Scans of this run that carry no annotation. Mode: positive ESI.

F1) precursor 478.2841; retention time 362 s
95.086[89]  109.100[135]  121.101[120]  133.099[91]  147.117[157]  184.075[109]  265.249[135]  308.292[158]  309.302[92]  337.273[999]  338.276[466]  339.285[754]  340.293[154]  433.229[193]

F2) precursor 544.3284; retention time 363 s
104.108[162]  120.081[98]  129.091[104]  146.982[373]  184.074[999]  185.075[184]  260.114[93]  270.274[123]  301.155[98]  337.274[127]  339.288[97]  359.141[105]  361.272[152]  483.251[145]

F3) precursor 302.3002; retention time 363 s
91.054[534]  97.102[150]  104.106[185]  106.085[198]  136.929[97]  149.006[102]  154.939[123]  170.062[130]  212.235[999]  213.235[145]  228.977[119]  254.283[681]  255.286[160]  284.292[248]

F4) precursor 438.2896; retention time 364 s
98.984[116]  124.044[89]  155.010[99]  157.101[108]  158.094[74]  186.929[70]  204.982[82]  264.262[73]  266.283[999]  267.287[258]  268.283[75]  284.295[260]  364.261[180]  420.280[76]

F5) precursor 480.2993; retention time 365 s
104.107[248]  109.100[129]  121.101[105]  135.115[138]  155.010[195]  173.022[117]  184.073[182]  216.060[114]  265.252[149]  306.275[103]  308.292[217]  337.273[461]  339.288[999]  340.291[285]

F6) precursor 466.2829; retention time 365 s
95.085[70]  104.105[121]  109.104[127]  111.081[90]  135.118[145]  136.077[66]  137.140[71]  139.108[65]  149.133[142]  173.026[64]  177.162[84]  295.292[92]  325.272[999]  326.274[226]

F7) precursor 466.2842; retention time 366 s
97.065[66]  107.089[100]  121.097[78]  135.115[141]  139.107[80]  149.131[107]  163.149[238]  233.227[68]  277.864[65]  308.864[67]  313.270[71]  325.273[999]  326.276[149]  354.825[85]

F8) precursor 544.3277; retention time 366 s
104.106[353]  122.081[165]  146.981[172]  165.166[76]  173.021[133]  184.073[999]  185.076[125]  203.175[77]  292.962[97]  339.294[154]  483.239[85]  484.250[108]  485.268[140]  486.274[78]

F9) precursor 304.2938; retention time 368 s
91.054[412]  92.058[67]  109.076[74]  136.110[76]  149.130[67]  190.958[135]  205.190[72]  207.131[69]  212.236[999]  213.241[506]  239.018[85]  244.013[86]  254.282[76]  304.298[286]

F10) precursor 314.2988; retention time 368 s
100.078[207]  107.085[102]  110.073[123]  124.068[103]  130.108[103]  138.139[125]  149.944[125]  159.061[120]  174.985[102]  184.078[202]  217.107[105]  270.061[110]  296.294[999]  297.301[307]

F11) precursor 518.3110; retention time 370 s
104.106[194]  110.073[36]  124.999[93]  146.984[67]  184.073[999]  257.135[34]  258.111[49]  277.006[36]  313.269[49]  339.292[38]  383.105[29]  415.219[32]  459.247[128]  460.247[49]

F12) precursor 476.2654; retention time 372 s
107.092[229]  120.964[247]  176.992[265]  195.003[453]  215.990[197]  228.983[233]  306.281[288]  313.274[537]  314.278[358]  337.270[292]  339.288[360]  401.787[267]  415.222[365]  433.226[999]

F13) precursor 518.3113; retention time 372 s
104.107[948]  125.000[94]  130.086[94]  145.047[133]  146.980[630]  184.073[999]  206.056[94]  239.093[117]  247.141[98]  313.271[558]  314.281[110]  459.248[538]  460.249[108]  504.341[139]

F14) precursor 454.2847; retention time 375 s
95.084[31]  109.100[32]  123.116[26]  142.026[21]  155.010[65]  173.023[71]  239.238[61]  240.240[22]  257.247[25]  282.278[147]  283.280[29]  313.273[999]  314.277[173]  315.277[49]

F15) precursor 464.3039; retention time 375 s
93.069[151]  105.083[90]  113.136[102]  155.013[235]  184.069[91]  290.286[190]  292.299[999]  293.303[254]  308.296[116]  308.938[107]  310.309[257]  325.280[118]  390.275[197]  446.301[195]

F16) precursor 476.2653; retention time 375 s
120.966[260]  164.009[132]  173.024[177]  195.002[173]  228.974[143]  308.289[113]  313.273[638]  314.273[303]  337.283[214]  339.290[516]  353.260[136]  415.219[148]  433.231[999]  434.234[286]

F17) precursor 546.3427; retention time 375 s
104.105[330]  105.113[60]  184.073[999]  185.086[94]  211.136[61]  215.957[102]  256.264[65]  304.286[66]  305.298[59]  339.302[61]  459.245[81]  485.262[142]  544.370[66]  546.349[80]

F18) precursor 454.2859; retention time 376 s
98.983[27]  109.101[32]  123.116[19]  137.132[13]  142.025[19]  155.010[66]  173.020[21]  239.235[45]  257.243[14]  282.278[125]  283.283[25]  313.273[999]  314.276[179]  315.280[32]

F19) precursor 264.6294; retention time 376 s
118.920[313]  136.932[621]  152.122[225]  154.941[626]  165.112[225]  168.046[264]  172.952[521]  184.070[248]  190.962[500]  192.951[248]  210.969[999]  228.978[364]  229.971[223]  246.988[234]

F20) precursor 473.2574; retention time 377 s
119.084[53]  164.011[102]  184.072[95]  187.097[53]  203.178[52]  313.268[98]  353.268[69]  364.971[50]  390.271[62]  415.223[322]  430.077[51]  433.232[999]  433.327[53]  434.232[78]

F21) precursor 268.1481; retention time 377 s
98.985[314]  102.926[328]  112.991[287]  118.920[468]  136.930[999]  154.941[820]  172.949[820]  174.982[422]  190.967[415]  192.956[483]  194.987[316]  210.967[835]  212.999[297]  228.976[567]

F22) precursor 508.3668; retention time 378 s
104.107[999]  105.110[135]  125.000[103]  135.113[75]  184.073[808]  265.251[90]  307.283[75]  313.270[99]  365.268[462]  366.269[116]  367.281[184]  368.285[113]  420.812[103]  422.796[68]

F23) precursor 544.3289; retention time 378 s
104.048[149]  104.107[434]  110.079[192]  129.099[170]  146.980[490]  184.072[999]  184.104[176]  294.092[152]  308.088[183]  323.146[161]  339.288[323]  340.289[152]  485.266[524]  486.266[235]

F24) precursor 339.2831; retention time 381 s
98.982[160]  102.925[133]  113.098[266]  118.922[131]  124.998[142]  151.074[157]  154.940[119]  155.143[999]  172.951[178]  214.953[153]  291.904[140]  311.157[131]  316.048[131]  319.134[122]

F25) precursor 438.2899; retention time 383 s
98.983[78]  140.135[20]  142.026[46]  155.010[101]  155.051[22]  266.283[999]  267.287[180]  268.291[35]  284.293[143]  285.297[60]  307.314[22]  364.260[60]  365.261[32]  370.247[22]

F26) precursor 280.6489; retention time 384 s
112.991[575]  121.101[371]  136.930[876]  149.024[880]  154.940[781]  167.045[564]  172.951[950]  184.073[656]  190.964[950]  192.957[768]  196.949[386]  210.965[575]  228.977[999]  246.988[568]

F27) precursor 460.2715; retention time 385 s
136.929[181]  138.051[146]  155.009[148]  165.164[205]  176.992[999]  177.993[168]  179.174[145]  195.000[195]  226.182[151]  266.288[185]  292.301[379]  399.228[208]  417.233[635]  418.239[314]

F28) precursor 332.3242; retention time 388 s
91.055[528]  100.115[164]  107.082[129]  124.108[176]  128.147[162]  134.105[144]  137.115[151]  159.076[136]  165.118[166]  167.168[146]  194.951[209]  240.268[999]  254.028[131]  269.248[189]

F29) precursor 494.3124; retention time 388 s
104.107[309]  105.111[78]  109.099[88]  155.010[80]  184.073[999]  198.050[86]  313.274[82]  319.315[113]  322.306[120]  325.273[135]  353.306[288]  354.312[196]  393.288[195]  452.268[73]

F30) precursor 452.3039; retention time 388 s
145.052[165]  155.011[360]  173.081[173]  174.087[150]  190.976[158]  234.136[169]  280.298[999]  281.304[295]  298.310[653]  311.255[184]  313.275[464]  376.911[199]  378.280[190]  378.341[203]

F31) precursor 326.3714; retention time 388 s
91.055[353]  112.047[348]  129.022[353]  130.059[394]  136.931[444]  163.014[419]  163.159[368]  186.222[999]  187.230[757]  226.257[348]  248.876[383]  261.141[358]  269.105[404]  281.142[414]

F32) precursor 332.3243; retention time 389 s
91.053[245]  95.083[123]  106.088[105]  110.069[136]  149.142[101]  180.048[101]  202.895[108]  219.174[104]  225.178[104]  240.267[999]  241.270[177]  249.005[133]  288.068[103]  301.021[122]

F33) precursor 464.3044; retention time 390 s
95.084[69]  98.983[157]  109.102[55]  111.119[44]  124.997[44]  155.010[108]  167.036[48]  292.299[999]  292.345[48]  293.303[215]  310.311[251]  311.313[126]  344.921[40]  390.275[124]

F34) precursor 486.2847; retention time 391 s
155.010[285]  173.019[126]  176.992[119]  258.278[131]  313.272[999]  314.275[271]  334.313[81]  342.314[158]  343.310[131]  382.804[121]  422.805[245]  440.808[121]  443.244[81]  445.269[86]

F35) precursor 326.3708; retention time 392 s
104.103[144]  124.084[144]  128.050[173]  139.111[152]  155.071[156]  172.956[195]  183.915[146]  186.221[453]  189.006[144]  228.977[337]  238.092[165]  270.153[166]  303.201[175]  326.376[999]

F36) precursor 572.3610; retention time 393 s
104.106[493]  105.075[105]  105.115[179]  109.068[103]  184.074[999]  257.194[110]  258.105[147]  258.279[100]  299.166[118]  301.140[125]  373.207[97]  427.286[92]  554.353[204]  572.363[127]

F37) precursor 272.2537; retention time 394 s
102.923[262]  104.107[229]  118.921[405]  120.950[178]  131.004[227]  136.929[999]  148.962[188]  154.941[872]  172.952[295]  174.983[213]  184.072[291]  190.963[606]  205.914[182]  213.977[172]

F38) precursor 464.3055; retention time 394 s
98.984[50]  109.101[25]  121.103[19]  123.116[30]  142.025[39]  155.010[111]  196.207[19]  292.300[999]  293.301[256]  294.305[32]  310.310[259]  311.314[88]  390.276[60]  446.302[21]

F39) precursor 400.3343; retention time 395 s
97.101[152]  104.070[148]  116.071[144]  129.088[201]  144.102[999]  165.161[150]  205.180[144]  219.136[140]  283.257[227]  296.290[146]  341.261[335]  342.273[277]  356.937[144]  400.340[429]

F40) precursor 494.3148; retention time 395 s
104.108[585]  156.014[198]  184.072[999]  216.065[253]  217.148[175]  304.043[179]  318.126[203]  322.305[239]  341.306[210]  353.304[813]  354.306[313]  393.290[265]  404.376[222]  461.281[263]

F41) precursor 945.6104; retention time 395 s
136.077[152]  198.047[267]  245.158[159]  278.159[204]  307.179[157]  452.315[194]  464.258[154]  464.315[999]  465.310[353]  482.318[695]  483.331[199]  486.295[182]  769.763[157]  943.979[227]

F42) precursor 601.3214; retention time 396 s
129.101[136]  155.011[256]  159.116[136]  173.022[258]  233.130[140]  258.150[140]  258.283[146]  274.125[131]  281.048[136]  324.251[148]  341.303[999]  342.307[551]  460.146[150]  480.258[175]

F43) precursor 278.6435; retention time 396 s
105.071[197]  121.105[180]  128.055[176]  136.932[327]  149.024[999]  150.024[212]  154.936[176]  164.924[189]  172.949[303]  196.102[163]  218.019[189]  219.065[189]  219.928[174]  228.974[210]

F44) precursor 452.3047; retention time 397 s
142.020[50]  155.008[119]  252.275[43]  280.298[999]  280.855[47]  281.300[172]  298.309[287]  299.317[94]  356.126[40]  377.058[45]  378.198[39]  378.274[61]  379.279[61]  393.215[41]

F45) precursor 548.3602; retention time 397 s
104.107[395]  124.998[56]  146.984[56]  184.073[999]  185.075[34]  258.111[39]  333.202[42]  341.307[36]  362.662[36]  365.296[37]  461.260[56]  487.275[129]  488.278[84]  530.354[50]

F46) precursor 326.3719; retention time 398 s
95.083[95]  97.102[94]  119.086[247]  170.989[99]  186.222[703]  187.225[129]  191.100[87]  192.952[119]  214.938[92]  242.952[95]  252.174[112]  253.160[116]  285.012[94]  326.377[999]

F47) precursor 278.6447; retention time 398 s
112.013[179]  121.031[151]  124.112[126]  136.934[265]  149.022[999]  154.940[195]  164.082[144]  175.004[179]  179.110[230]  192.083[160]  205.045[144]  210.962[161]  240.002[129]  241.016[135]

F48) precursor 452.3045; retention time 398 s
111.119[85]  113.100[77]  142.024[87]  154.026[89]  155.009[173]  197.128[75]  217.060[77]  280.299[999]  281.299[343]  298.313[310]  299.313[152]  303.180[74]  343.217[81]  378.277[83]

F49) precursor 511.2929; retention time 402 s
104.108[235]  129.108[106]  155.008[238]  173.023[121]  184.075[313]  258.277[153]  265.249[125]  339.288[999]  340.293[386]  341.300[214]  371.794[128]  427.816[110]  487.821[108]  508.372[110]

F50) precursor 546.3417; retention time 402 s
101.074[190]  104.106[490]  105.109[168]  150.056[170]  184.073[999]  207.999[266]  259.284[168]  291.140[161]  305.220[161]  365.188[176]  461.263[351]  475.203[365]  477.217[178]  487.273[377]

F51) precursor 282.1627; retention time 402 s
99.079[566]  105.075[684]  136.928[999]  137.129[598]  150.026[590]  155.145[606]  174.986[614]  194.987[590]  206.988[582]  212.998[967]  221.062[582]  228.978[574]  232.975[614]  277.102[574]

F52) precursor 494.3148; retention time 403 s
98.983[55]  104.106[247]  124.016[67]  125.002[42]  139.109[46]  155.008[110]  173.021[107]  184.073[86]  216.066[52]  319.314[42]  322.311[115]  323.315[42]  353.304[999]  354.306[245]

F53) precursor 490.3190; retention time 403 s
95.087[313]  121.102[251]  155.011[277]  206.189[147]  234.223[139]  265.250[151]  318.315[999]  319.317[331]  336.325[622]  337.328[219]  353.304[444]  416.283[138]  445.267[165]  447.298[172]

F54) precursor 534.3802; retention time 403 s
95.013[69]  104.106[999]  124.999[113]  155.012[76]  184.074[398]  195.003[112]  236.102[65]  298.315[65]  301.155[67]  339.284[91]  412.291[69]  460.270[70]  477.252[81]  491.283[77]

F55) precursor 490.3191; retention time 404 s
133.071[90]  155.011[219]  161.136[96]  176.990[165]  318.313[999]  319.319[307]  336.323[407]  337.324[106]  341.314[135]  353.301[113]  416.292[106]  419.173[91]  445.259[257]  447.280[150]

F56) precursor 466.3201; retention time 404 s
98.984[78]  124.014[59]  155.012[200]  268.299[45]  292.301[132]  294.316[999]  295.278[45]  295.318[282]  312.323[245]  313.327[56]  354.810[45]  392.288[84]  449.326[69]  463.301[77]

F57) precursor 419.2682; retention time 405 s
111.045[197]  127.033[165]  142.941[167]  149.030[156]  167.042[152]  183.088[165]  184.085[167]  189.050[165]  197.139[189]  255.173[163]  269.150[178]  324.291[150]  360.956[165]  419.273[999]

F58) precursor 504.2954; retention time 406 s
120.964[189]  145.998[115]  148.084[127]  178.004[125]  195.004[105]  244.206[107]  341.304[336]  342.301[165]  381.293[104]  421.825[162]  443.247[115]  461.259[999]  462.266[209]  463.268[128]

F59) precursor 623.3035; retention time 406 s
177.999[209]  203.057[251]  243.216[201]  265.009[426]  283.019[999]  294.318[228]  340.299[213]  341.305[353]  347.195[178]  351.299[171]  382.277[180]  443.254[485]  444.250[257]  605.330[167]

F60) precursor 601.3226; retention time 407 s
104.105[22]  109.027[23]  155.010[240]  173.021[25]  184.069[25]  261.036[53]  267.267[50]  317.060[38]  335.073[27]  341.304[999]  342.307[261]  343.310[25]  421.267[27]  429.325[31]

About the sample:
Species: Homo sapiens
MS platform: maXis
Study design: Longitudinal sputum samples from a single cystic fibrosis patient over about four years, covering four pulmonary exacerbation events. The study asks whether lipids and other metabolites track exacerbation, treatment and stable states in this individual.
Preparation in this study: Sputum extracted sequentially with ethyl acetate then methanol, dried, redissolved in methanol. Bruker maXis qTOF, water/acetonitrile gradient with 0.1% formic acid, positive mode data-dependent MS/MS.
Extract: ethyl acetate then methanol
Material: sputum
Method: maXis qTOF, positive mode
Clinical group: cystic fibrosis
Title: 4y longitudinal
